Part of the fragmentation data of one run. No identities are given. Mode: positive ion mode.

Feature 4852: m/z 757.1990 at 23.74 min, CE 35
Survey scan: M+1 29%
293.2058 51.8
303.0823 100.0
432.3865 22.5
464.9443 26.0
491.3038 10.1
492.2992 11.7
593.1774 10.5
594.2390 75.6
712.4761 9.2
738.3228 15.7

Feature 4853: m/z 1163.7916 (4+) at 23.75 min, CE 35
1102.3706 13.1
1106.9250 17.5
1130.5605 22.1
1135.1411 38.1
1437.7968 32.1
1469.8474 12.9
1475.3199 63.9
1476.0692 100.0
1507.6582 13.7
1513.1810 74.8

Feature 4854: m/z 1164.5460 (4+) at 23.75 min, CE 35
1103.1814 11.5
1131.0253 58.3
1135.4535 63.6
1437.9669 44.2
1470.5977 27.8
1475.8868 92.5
1476.7354 100.0
1507.6620 14.7
1513.3325 46.9
1514.2184 32.8

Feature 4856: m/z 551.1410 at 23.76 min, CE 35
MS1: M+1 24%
303.0654 100.0
327.1497 5.1
345.1186 8.8
369.1194 4.3
411.1044 6.3
514.9905 7.3
532.9905 16.5

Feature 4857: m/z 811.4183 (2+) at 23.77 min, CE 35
666.2217 13.0
680.3903 57.9
722.9818 16.9
736.7750 100.0
737.5221 36.2
788.2809 15.6
793.5900 11.0
1164.5813 8.7
1165.5371 18.9
1222.5116 10.7

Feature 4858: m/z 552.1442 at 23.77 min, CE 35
179.1506 4.8
195.0872 5.0
303.1625 68.8
304.1406 100.0
328.1730 4.4
346.1177 9.7
370.1226 6.9
412.0831 8.5
516.0069 15.3
534.1253 28.5

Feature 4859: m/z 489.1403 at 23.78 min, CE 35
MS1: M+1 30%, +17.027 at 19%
302.8715 26.8
351.0840 25.0
365.0331 26.1
399.2424 33.3
400.2819 46.5
429.4671 39.4
459.1661 24.5
470.9699 100.0
471.7762 43.1
472.4736 36.1

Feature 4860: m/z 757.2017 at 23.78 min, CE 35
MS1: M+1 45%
293.2147 37.7
303.0457 81.4
422.8509 15.6
430.9042 49.9
432.2256 50.9
593.7883 52.6
594.3935 100.0
712.5991 15.7
738.0438 36.2
739.3057 36.2

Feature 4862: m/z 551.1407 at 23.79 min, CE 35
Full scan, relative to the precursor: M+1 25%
179.0236 4.6
303.0704 100.0
327.0482 5.8
345.1605 8.6
369.1362 4.8
411.1801 6.3
515.1131 6.7
533.0812 17.7

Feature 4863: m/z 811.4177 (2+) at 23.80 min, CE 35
666.2325 11.2
680.3958 50.8
723.1227 13.9
736.9226 100.0
788.3734 14.6
793.6898 8.0
1066.4913 7.6
1164.5006 7.3
1165.5327 18.9
1222.5510 9.8

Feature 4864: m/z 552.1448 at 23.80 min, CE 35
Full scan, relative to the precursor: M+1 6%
179.1639 4.3
303.0951 91.7
304.1406 100.0
328.1619 4.4
345.0781 7.1
346.2028 7.5
412.1950 7.4
515.9847 13.4
533.4184 14.0
534.2134 21.3

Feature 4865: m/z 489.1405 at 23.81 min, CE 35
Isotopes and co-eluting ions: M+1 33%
327.1445 18.3
349.2224 16.4
400.3059 76.5
435.6850 48.4
453.3310 21.2
463.1939 33.4
469.4470 19.8
471.3274 100.0
472.3239 54.7
474.8605 17.9

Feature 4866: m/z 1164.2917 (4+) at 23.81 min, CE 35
1102.8160 13.0
1130.9092 22.8
1135.2439 33.6
1419.2994 15.4
1437.6665 25.0
1469.5905 15.7
1470.4021 15.9
1475.6537 39.5
1476.3488 100.0
1513.3964 67.0

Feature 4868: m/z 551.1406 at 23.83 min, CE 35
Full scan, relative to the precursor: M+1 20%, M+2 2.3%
303.0754 100.0
327.1799 5.1
345.0718 8.3
369.1555 4.8
411.1657 7.1
514.9968 7.8
532.9608 17.8

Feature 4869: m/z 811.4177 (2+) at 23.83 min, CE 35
666.4391 14.5
680.2741 44.3
680.9897 14.4
722.7388 14.3
736.4724 29.5
737.0947 100.0
788.3316 14.1
794.0846 6.9
1165.4977 19.2
1222.5400 8.3

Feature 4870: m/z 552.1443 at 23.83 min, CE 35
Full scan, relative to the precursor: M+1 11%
303.1532 100.0
304.0898 97.3
327.0984 5.9
328.1899 6.1
345.0786 7.0
346.1600 6.8
412.0832 7.8
516.0744 9.8
532.9914 10.9
534.0172 29.6

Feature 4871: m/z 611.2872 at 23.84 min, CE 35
195.0578 13.1
367.2628 8.6
397.2162 36.5
398.2771 64.2
399.2894 79.1
438.2874 14.7
448.2079 16.8
449.2325 57.0
450.2249 100.0
579.2482 43.3

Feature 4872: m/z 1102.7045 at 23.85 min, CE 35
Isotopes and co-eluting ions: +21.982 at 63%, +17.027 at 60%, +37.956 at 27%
485.1635 12.5
486.1615 26.0
647.3849 27.3
648.3329 33.8
665.2962 98.9
666.2963 100.0
892.4358 13.0
989.4507 11.1
1044.5225 30.4
1084.5658 58.2

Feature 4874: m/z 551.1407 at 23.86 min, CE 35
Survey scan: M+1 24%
303.1192 100.0
327.1097 5.1
345.1559 9.6
369.1870 4.5
383.1886 4.4
411.1934 5.5
515.0036 9.3
533.1138 16.0

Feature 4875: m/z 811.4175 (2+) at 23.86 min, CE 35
666.2427 10.8
680.2091 54.2
680.9739 16.7
722.8137 13.5
736.7752 100.0
737.6013 35.7
788.4450 22.1
793.7134 7.4
1164.4854 8.5
1165.4874 18.0

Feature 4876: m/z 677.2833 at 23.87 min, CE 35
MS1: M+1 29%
305.1814 42.5
353.3126 47.1
462.5238 25.8
484.8099 25.1
515.2733 58.4
522.2080 24.5
627.4207 35.6
633.4019 42.7
645.2571 61.7
659.2220 100.0

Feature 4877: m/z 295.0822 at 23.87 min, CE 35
176.0253 12.0
195.9906 37.3
233.1209 5.3
275.1111 7.3
277.9675 100.0

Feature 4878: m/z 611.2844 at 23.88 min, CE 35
195.0522 12.6
368.2368 8.9
397.2206 36.1
398.2324 61.9
399.2061 73.4
438.2786 13.0
448.3079 20.3
449.2248 63.8
450.2242 100.0
579.1751 46.3

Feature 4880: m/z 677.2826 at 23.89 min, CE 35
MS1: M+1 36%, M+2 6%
285.2431 8.6
515.4058 13.0
617.5203 10.8
626.4023 22.2
627.2954 24.2
633.6585 28.9
645.0744 8.8
659.0012 100.0
659.6098 10.5
662.0757 9.5

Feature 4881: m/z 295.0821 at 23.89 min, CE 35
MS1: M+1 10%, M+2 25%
176.0924 7.7
195.9887 36.5
250.0724 5.4
275.0805 8.2
277.9265 100.0

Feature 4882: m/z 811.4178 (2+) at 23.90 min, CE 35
666.4721 17.5
680.2420 46.7
681.0128 15.4
723.0151 11.7
736.7706 100.0
737.4412 35.8
788.4969 18.6
1066.5165 7.6
1164.6434 9.5
1165.5571 17.8

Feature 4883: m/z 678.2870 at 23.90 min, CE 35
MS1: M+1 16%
449.8094 8.1
513.7537 11.3
515.9307 13.3
521.6649 7.9
618.2986 9.8
628.4040 7.8
646.2161 22.2
650.1561 9.3
654.8755 13.3
660.1484 100.0

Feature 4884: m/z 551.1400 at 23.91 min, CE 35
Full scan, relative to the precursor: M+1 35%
303.1113 100.0
327.1541 6.8
345.0578 12.1
369.1849 4.8
411.0993 11.3
514.9388 12.3
533.0682 30.0

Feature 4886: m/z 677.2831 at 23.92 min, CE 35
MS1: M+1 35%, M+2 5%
385.1822 10.0
515.3124 30.8
520.3562 15.8
608.2426 19.4
617.0275 14.4
627.1561 10.4
633.3860 22.7
645.1574 13.1
658.6618 11.9
659.3234 100.0

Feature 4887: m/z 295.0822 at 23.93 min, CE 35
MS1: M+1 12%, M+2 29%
176.1034 9.7
195.9876 31.2
220.0505 4.5
233.1110 7.1
248.1138 4.2
250.1017 4.8
253.1390 4.6
275.0696 8.3
277.9988 100.0

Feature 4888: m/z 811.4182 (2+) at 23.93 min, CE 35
666.3904 15.6
680.2261 45.8
680.9661 19.7
722.9139 16.8
736.7620 100.0
737.4931 28.7
788.5195 24.2
793.7538 10.5
1165.5516 18.8
1222.5253 8.1

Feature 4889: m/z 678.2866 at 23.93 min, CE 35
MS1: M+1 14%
306.0314 35.2
447.2335 40.3
457.3876 24.1
515.0671 25.8
553.7288 22.9
576.3935 37.3
628.0129 45.2
655.4278 22.4
660.2104 100.0
666.6692 49.4

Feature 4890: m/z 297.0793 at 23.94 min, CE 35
178.1584 12.9
197.9780 37.5
217.0194 4.3
235.0971 4.6
250.0535 4.5
251.0094 4.7
252.0974 5.2
277.0599 11.0
280.0315 100.0

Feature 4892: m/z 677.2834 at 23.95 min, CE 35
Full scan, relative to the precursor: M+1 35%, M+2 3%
227.2091 9.5
279.1688 15.2
305.2260 11.3
460.1772 13.6
515.3077 59.3
522.3818 14.6
627.1194 22.0
645.2057 66.0
659.0833 100.0
659.7929 15.7

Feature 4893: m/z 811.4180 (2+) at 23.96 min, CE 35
666.6054 12.4
680.3654 50.4
722.9510 16.0
736.9158 100.0
788.2908 12.0
788.9945 6.7
793.6839 8.7
1066.5175 7.7
1164.3889 7.3
1165.5133 17.6

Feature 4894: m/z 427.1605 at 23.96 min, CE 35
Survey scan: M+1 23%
251.2435 15.2
265.3156 100.0
337.0593 12.7
351.1263 15.3
381.1843 8.5
391.3236 8.0
397.4672 7.9
399.2434 10.8
400.2316 17.1
409.1177 36.8

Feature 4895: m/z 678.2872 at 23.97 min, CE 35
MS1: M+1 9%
305.1345 28.5
385.2948 29.2
449.2738 35.0
516.5138 65.4
521.0517 38.1
587.9726 42.5
634.2130 56.9
646.1813 100.0
654.7869 59.9
660.2274 72.0

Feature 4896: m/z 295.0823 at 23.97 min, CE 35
176.1019 8.4
195.9810 32.9
215.1401 4.1
233.0581 4.2
248.2511 7.9
249.1217 31.3
250.1287 6.7
253.2314 4.3
275.1702 10.1
277.9791 100.0

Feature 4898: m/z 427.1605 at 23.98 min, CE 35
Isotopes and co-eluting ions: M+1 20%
177.0408 11.5
248.0749 21.6
261.0509 10.1
265.1840 100.0
284.3263 10.4
307.1492 26.7
336.8296 15.4
354.2037 11.9
409.4030 31.6
418.0893 46.1

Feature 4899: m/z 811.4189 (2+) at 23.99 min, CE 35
666.1772 14.7
680.4445 62.7
722.8112 11.9
736.7798 100.0
737.4697 32.6
788.3113 11.6
793.5645 10.4
1066.4305 9.2
1164.6372 11.5
1165.5811 16.6

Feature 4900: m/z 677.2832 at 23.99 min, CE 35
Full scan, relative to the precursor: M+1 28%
273.1611 28.2
405.9105 24.4
514.8780 21.4
520.0621 28.7
522.1943 38.6
595.9662 24.2
627.1500 34.4
641.2764 24.1
645.3733 72.8
659.1379 100.0

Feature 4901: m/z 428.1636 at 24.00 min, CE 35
185.2398 16.8
231.1192 25.6
265.9453 93.2
326.4003 24.2
352.2666 23.5
368.1104 27.5
384.1938 24.2
387.9506 38.9
400.3981 59.0
410.3477 100.0

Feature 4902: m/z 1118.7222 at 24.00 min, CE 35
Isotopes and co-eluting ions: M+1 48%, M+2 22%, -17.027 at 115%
800.6138 100.0
824.8176 73.5
835.2297 25.8
928.3757 62.7
956.1707 54.3
959.5323 33.4
993.3792 97.6
1033.6873 89.7
1074.6414 41.6
1084.8113 73.5

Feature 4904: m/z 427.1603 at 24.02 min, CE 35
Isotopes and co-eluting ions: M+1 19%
265.2587 100.0
313.2012 21.4
319.0649 37.4
336.8059 19.8
345.2603 19.4
370.4365 21.7
380.8650 19.3
409.2968 87.8
410.3473 23.6
417.7029 56.4

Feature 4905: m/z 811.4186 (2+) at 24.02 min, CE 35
666.2538 13.3
679.9431 16.0
680.5722 48.6
722.9433 18.7
736.8005 100.0
737.4498 34.7
788.5508 22.0
793.5054 9.9
1165.5010 21.1
1222.5331 8.6

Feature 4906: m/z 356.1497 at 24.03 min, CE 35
219.0904 43.7
236.1197 100.0
285.1822 9.3
339.0955 88.7

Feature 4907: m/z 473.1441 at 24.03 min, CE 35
147.1436 45.2
273.2923 49.0
309.0173 88.2
356.1440 41.7
378.7649 47.5
413.3008 82.1
426.4018 39.1
445.2943 36.3
454.5546 100.0
455.3604 86.5

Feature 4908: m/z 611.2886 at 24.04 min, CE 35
195.1441 12.0
367.2601 12.0
397.2786 35.2
398.3120 67.0
399.3707 80.0
438.2833 12.0
448.2103 16.2
449.2650 66.3
450.2610 100.0
579.2877 40.1

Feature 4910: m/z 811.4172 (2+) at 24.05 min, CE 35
666.4942 9.6
680.4297 43.0
723.0049 11.1
736.9435 100.0
788.3582 16.3
789.0665 7.5
1066.4280 5.9
1164.4518 6.1
1165.5574 12.4
1222.5717 6.6

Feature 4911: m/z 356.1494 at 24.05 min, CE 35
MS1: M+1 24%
219.0340 43.6
236.1285 100.0
285.0576 8.6
339.0874 81.6

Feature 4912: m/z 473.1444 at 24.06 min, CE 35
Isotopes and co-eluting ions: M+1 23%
147.1709 35.6
165.1220 21.5
309.0978 21.4
311.1780 17.4
396.6570 24.3
413.3655 100.0
415.9668 22.0
447.4309 44.3
455.1239 98.5
463.7235 34.9

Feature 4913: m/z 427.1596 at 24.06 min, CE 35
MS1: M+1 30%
151.0928 22.8
265.2532 35.3
288.9174 29.8
306.9716 17.6
318.9790 31.7
336.8340 27.1
357.9270 28.4
381.2976 35.8
383.0351 20.9
409.1161 100.0

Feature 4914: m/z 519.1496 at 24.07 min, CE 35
271.2765 22.8
339.0692 24.0
406.4199 14.5
438.4331 24.2
458.9972 14.4
482.6838 24.9
501.0682 68.1
502.3687 19.8
504.0008 13.2
510.8751 100.0

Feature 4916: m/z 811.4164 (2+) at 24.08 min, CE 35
666.2563 10.5
679.7256 9.6
680.4982 41.7
723.0755 12.1
736.8996 100.0
788.5239 17.1
793.6351 6.7
1164.4556 6.8
1165.5114 15.3
1222.5500 6.5

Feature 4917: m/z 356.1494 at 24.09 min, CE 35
219.1190 39.3
236.1414 100.0
285.1328 8.4
339.0345 82.3

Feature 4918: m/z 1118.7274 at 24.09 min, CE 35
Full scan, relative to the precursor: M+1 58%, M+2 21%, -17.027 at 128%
373.2026 33.8
391.4580 90.7
449.3741 27.5
906.5413 100.0
912.3888 67.9
991.6782 24.8
995.9602 33.7
1030.0457 91.1
1082.4604 23.9
1085.6918 27.5

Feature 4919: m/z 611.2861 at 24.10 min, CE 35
195.0819 16.2
367.2775 12.4
397.2667 35.0
398.2806 64.5
399.2469 94.3
438.1371 12.1
448.2925 20.1
449.2247 63.1
450.2991 100.0
579.3138 42.1

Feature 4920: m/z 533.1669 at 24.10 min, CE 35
191.1595 83.1
207.1910 19.3
209.1992 12.6
353.2697 19.4
371.1738 100.0
451.8128 10.8
497.8146 10.5
514.9542 48.8
515.9182 13.2
525.1335 9.8

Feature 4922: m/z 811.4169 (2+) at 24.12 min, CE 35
666.4529 11.2
680.2497 34.0
680.9859 13.0
722.9496 11.8
736.9214 100.0
788.5377 14.4
793.6520 8.1
1066.5203 6.4
1165.5425 14.5
1222.5222 5.8

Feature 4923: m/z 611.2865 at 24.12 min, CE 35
196.1886 9.5
367.2361 10.1
397.2360 31.6
398.2478 52.0
399.2480 84.9
438.2925 11.1
448.1525 16.4
449.2331 64.5
450.2389 100.0
579.2375 46.5

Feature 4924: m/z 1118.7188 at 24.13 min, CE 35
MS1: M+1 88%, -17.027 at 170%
375.4295 19.0
828.2163 19.0
862.3733 60.3
883.2822 36.0
903.0712 42.6
926.0010 100.0
972.2390 30.1
1016.2339 69.3
1018.5398 19.0
1031.5935 64.3

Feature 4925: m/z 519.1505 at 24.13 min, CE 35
177.1065 100.0
271.1269 84.3
273.2728 98.4
314.9622 54.9
356.9822 89.5
399.1423 56.2
458.4561 63.2
483.0566 87.1
501.5234 59.6
502.2641 56.2

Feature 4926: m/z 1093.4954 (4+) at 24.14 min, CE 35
1051.6832 19.4
1055.7935 37.8
1057.4993 25.9
1060.0884 53.8
1064.7244 40.0
1375.8517 24.0
1381.1547 72.6
1413.2633 51.6
1418.6818 100.0
1419.3390 90.6

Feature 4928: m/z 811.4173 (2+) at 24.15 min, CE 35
666.4612 10.2
680.2908 39.0
681.0060 9.2
723.0518 9.8
728.1290 5.8
736.9533 100.0
788.5433 14.8
1066.5361 6.3
1164.5288 6.4
1165.5415 16.3

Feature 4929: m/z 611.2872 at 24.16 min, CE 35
195.0948 11.5
367.2523 10.5
397.2689 36.6
398.2600 62.4
399.3123 88.1
438.1703 14.4
448.2211 20.5
449.2217 54.3
450.2463 100.0
579.2634 50.0

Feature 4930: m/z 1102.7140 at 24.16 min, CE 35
485.2817 15.0
486.2995 19.0
647.1721 16.7
648.2821 17.8
665.1876 61.1
666.3413 100.0
892.4116 11.6
1044.4734 17.6
1084.0770 9.0
1084.6781 31.6

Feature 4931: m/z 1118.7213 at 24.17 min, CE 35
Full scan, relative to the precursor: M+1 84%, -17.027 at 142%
366.1504 24.0
663.0641 14.2
719.3455 74.4
772.1533 14.4
810.1056 55.5
957.4919 15.8
966.0576 33.2
1008.6377 27.1
1042.9855 100.0
1100.3888 35.2

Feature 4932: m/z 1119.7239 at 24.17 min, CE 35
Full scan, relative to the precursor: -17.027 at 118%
527.6080 100.0
787.6912 65.0
857.3857 65.8
872.6031 71.8
939.0811 72.0
958.5247 38.6
1100.2330 25.5

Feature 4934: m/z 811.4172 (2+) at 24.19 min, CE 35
666.2089 11.6
680.2639 51.6
681.0754 20.5
722.8198 13.1
736.7963 100.0
737.5556 37.1
788.5471 20.2
793.9240 7.1
1066.4775 8.5
1165.4702 20.0

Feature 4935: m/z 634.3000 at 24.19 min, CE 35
367.2261 6.7
469.3269 17.2
487.2159 100.0
598.1314 12.0
616.2034 11.1

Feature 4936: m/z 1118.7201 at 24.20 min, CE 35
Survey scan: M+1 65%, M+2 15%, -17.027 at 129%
819.0608 100.0
986.2191 49.6
1074.6942 45.8
1100.2300 99.3

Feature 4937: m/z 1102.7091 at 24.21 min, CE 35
485.2391 14.8
486.1805 25.0
647.3824 30.0
648.3507 36.2
665.2694 61.9
666.3696 100.0
892.3524 14.4
893.4674 14.3
1044.5542 25.0
1084.5059 55.8

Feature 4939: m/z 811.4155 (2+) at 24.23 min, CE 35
666.2473 10.9
680.4229 60.3
722.9550 14.9
736.7807 100.0
737.4771 29.6
788.5372 25.8
793.7515 9.7
1164.5508 7.1
1165.5546 21.2
1222.5837 6.4

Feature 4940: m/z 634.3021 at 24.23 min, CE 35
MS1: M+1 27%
367.2593 7.3
469.2695 12.9
487.2049 100.0
598.2504 12.2
616.1816 8.5

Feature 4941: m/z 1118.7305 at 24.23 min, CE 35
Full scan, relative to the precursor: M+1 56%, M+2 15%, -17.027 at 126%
662.3150 49.3
732.9800 50.7
830.3894 70.1
851.3308 70.3
986.1997 17.7
1029.1593 100.0
1045.7982 23.7

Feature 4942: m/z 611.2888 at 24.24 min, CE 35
195.0629 14.5
366.2453 10.5
397.2964 31.2
398.2418 59.6
399.2078 82.2
438.1935 10.0
448.3294 15.8
449.2331 58.4
450.2986 100.0
579.3659 35.9

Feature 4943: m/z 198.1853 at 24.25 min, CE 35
79.0564 22.4
81.0540 48.5
83.0745 100.0
93.0688 33.0
95.1060 46.0
97.1283 81.7
107.1075 45.9
111.0069 37.0
121.1503 53.3
180.2081 28.3

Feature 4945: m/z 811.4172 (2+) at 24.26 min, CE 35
666.5547 16.7
680.2352 58.9
680.9495 17.7
722.8159 16.1
736.7424 100.0
737.4739 43.3
788.4972 24.4
794.0070 8.5
1165.5283 18.9
1222.5157 9.9

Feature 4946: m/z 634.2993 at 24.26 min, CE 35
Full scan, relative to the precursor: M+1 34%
308.1310 4.6
367.2394 8.0
469.2613 14.4
487.2316 100.0
598.2922 12.9
616.1699 8.4

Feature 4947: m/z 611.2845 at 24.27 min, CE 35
195.0706 18.0
367.2047 10.7
397.2364 38.1
398.2739 67.7
399.2642 87.1
438.2941 11.5
448.2424 20.8
449.2570 67.8
450.2335 100.0
579.2125 45.3

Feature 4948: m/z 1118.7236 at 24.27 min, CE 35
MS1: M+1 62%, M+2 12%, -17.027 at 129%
470.3896 16.4
536.3166 27.0
650.1588 21.9
660.2258 35.6
668.0537 14.5
890.5934 21.7
915.5936 15.5
937.9340 100.0
968.5696 15.5
1082.7842 55.3

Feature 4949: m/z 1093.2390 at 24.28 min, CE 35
1020.0083 26.8
1027.5518 29.7
1035.9301 28.7
1051.4097 26.0
1052.7648 47.1
1055.4116 27.0
1057.1740 48.8
1059.8295 100.0
1060.5657 22.2
1064.4755 84.2

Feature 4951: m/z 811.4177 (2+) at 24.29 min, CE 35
666.0514 9.0
680.2446 35.0
680.9338 10.6
722.8340 8.6
736.8950 100.0
737.9907 6.0
788.5078 21.4
793.5596 9.8
1165.5123 12.4
1222.5325 7.7

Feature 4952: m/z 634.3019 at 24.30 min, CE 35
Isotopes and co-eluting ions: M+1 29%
367.2315 6.7
469.2570 14.6
487.2303 100.0
598.2971 11.7
616.1802 8.3

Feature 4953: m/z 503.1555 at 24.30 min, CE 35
307.8281 18.8
359.2570 11.5
383.4014 18.1
438.2245 14.9
459.3339 20.9
474.1946 9.4
480.2689 29.6
485.1164 100.0
485.9095 9.2
494.8666 27.3

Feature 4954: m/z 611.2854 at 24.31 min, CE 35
195.0972 12.8
397.2370 29.7
398.2626 62.1
399.2746 90.5
438.2621 15.0
448.1920 16.3
449.2419 56.2
450.2491 100.0
579.1862 47.8
593.2402 13.4

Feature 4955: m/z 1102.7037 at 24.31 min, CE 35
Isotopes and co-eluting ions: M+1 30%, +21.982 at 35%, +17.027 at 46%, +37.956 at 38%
485.4364 17.1
486.4158 17.1
608.4200 10.9
647.4531 32.9
648.3566 31.3
665.2358 72.5
666.3287 100.0
892.7491 11.6
1044.3607 22.6
1084.6510 41.6

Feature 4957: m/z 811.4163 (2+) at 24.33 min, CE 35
666.5361 10.1
680.3657 54.9
722.9872 13.7
736.9188 100.0
788.3686 14.3
793.5745 8.2
1066.5139 8.2
1164.6470 8.0
1165.5382 15.5
1222.4963 8.0

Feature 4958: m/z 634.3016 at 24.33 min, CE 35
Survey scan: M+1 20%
308.1869 4.4
367.2741 5.8
469.2012 17.0
487.2592 100.0
598.2255 10.5
616.1829 8.2

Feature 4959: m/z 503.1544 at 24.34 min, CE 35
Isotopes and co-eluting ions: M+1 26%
195.0719 31.5
332.2735 41.1
341.1679 27.8
365.4152 30.2
381.3472 75.9
422.3131 48.7
448.7956 49.7
458.1500 100.0
485.4729 59.0
493.9131 64.6

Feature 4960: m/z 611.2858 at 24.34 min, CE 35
303.0840 10.3
366.2543 10.4
397.2513 40.8
398.3099 67.4
399.3712 94.7
438.2567 13.8
448.2594 24.0
449.2797 67.4
450.3370 100.0
579.3589 47.9

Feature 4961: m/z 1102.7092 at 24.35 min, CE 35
485.3278 26.8
486.3510 24.7
607.1616 12.5
647.2748 26.1
648.2236 21.7
665.3680 78.7
666.3015 100.0
893.3206 15.5
1044.4790 41.1
1084.5908 47.7

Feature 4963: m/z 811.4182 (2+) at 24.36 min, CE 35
666.4261 13.2
679.9770 21.8
680.6356 45.6
722.8532 15.0
736.7883 100.0
737.4838 34.0
788.5599 27.2
793.6140 14.2
1165.5446 23.4
1222.5201 10.2

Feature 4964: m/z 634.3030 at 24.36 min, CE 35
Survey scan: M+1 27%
308.1255 4.0
367.2618 6.0
469.2224 16.1
487.2734 100.0
598.2315 11.2
616.1665 7.0

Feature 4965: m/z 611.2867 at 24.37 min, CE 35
195.0316 15.1
370.2261 13.3
397.2300 32.6
398.2526 62.6
399.2733 99.7
438.2743 14.6
448.1827 19.3
449.1979 70.9
450.2271 100.0
579.4709 36.3

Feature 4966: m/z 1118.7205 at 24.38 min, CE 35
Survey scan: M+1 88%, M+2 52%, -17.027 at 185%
463.1680 33.8
499.3974 72.0
611.1860 92.4
662.3134 90.1
876.1836 71.0
956.2354 75.9
985.7424 60.6
1022.2819 54.6
1086.0483 74.4
1090.0054 100.0

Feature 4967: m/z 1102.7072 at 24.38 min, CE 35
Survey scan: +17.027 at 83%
485.3578 19.3
486.1454 16.1
647.2662 21.7
648.2500 36.3
665.3000 58.9
666.2736 100.0
892.5400 15.7
893.3868 11.7
1044.4092 28.5
1084.3987 48.7

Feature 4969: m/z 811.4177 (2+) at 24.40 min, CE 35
666.4950 12.9
680.4050 54.3
722.7860 9.8
736.9209 100.0
788.5605 19.2
793.9540 8.6
1066.5247 6.9
1164.4961 8.0
1165.4888 15.3
1222.6202 6.4

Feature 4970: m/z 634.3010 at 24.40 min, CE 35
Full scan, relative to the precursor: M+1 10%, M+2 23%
367.2409 5.7
469.2732 17.7
487.2552 100.0
598.1996 15.4
616.1956 4.9

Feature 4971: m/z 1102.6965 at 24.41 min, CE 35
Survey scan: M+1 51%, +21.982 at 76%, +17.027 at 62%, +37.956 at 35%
485.2763 20.1
486.2934 27.3
647.3236 25.1
648.3005 42.0
665.1593 64.2
666.3398 100.0
892.5144 16.2
1044.4663 22.5
1074.1360 11.4
1084.5369 61.2

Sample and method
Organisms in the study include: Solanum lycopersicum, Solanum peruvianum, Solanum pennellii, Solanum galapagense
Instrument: LTQ-FT (Thermo Fisher Scientific)
This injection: cultivar: LA1408; tissue: fruit; organism: Solanum galapagense
Dataset: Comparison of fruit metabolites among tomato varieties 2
